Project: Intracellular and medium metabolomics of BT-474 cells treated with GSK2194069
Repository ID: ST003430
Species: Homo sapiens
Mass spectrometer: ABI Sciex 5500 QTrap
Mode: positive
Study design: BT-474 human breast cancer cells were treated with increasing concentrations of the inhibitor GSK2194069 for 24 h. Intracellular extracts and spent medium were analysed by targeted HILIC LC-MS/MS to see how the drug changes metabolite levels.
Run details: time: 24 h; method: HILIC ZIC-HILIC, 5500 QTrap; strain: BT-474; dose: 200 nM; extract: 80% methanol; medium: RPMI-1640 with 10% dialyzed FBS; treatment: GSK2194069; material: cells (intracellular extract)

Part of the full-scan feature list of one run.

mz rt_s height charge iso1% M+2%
69.070 265 4.9e6 - - -
86.096 265 5.4e6 - - -
456.800 265 3.2e2 - - -
69.070 288 8.0e4 - - -
122.027 360 5.3e4 - - -
90.055 379 7.5e6 - - -
90.055 402 4.1e5 - - -
76.039 414 1.7e6 - - -
60.080 593 1.3e6 - - -
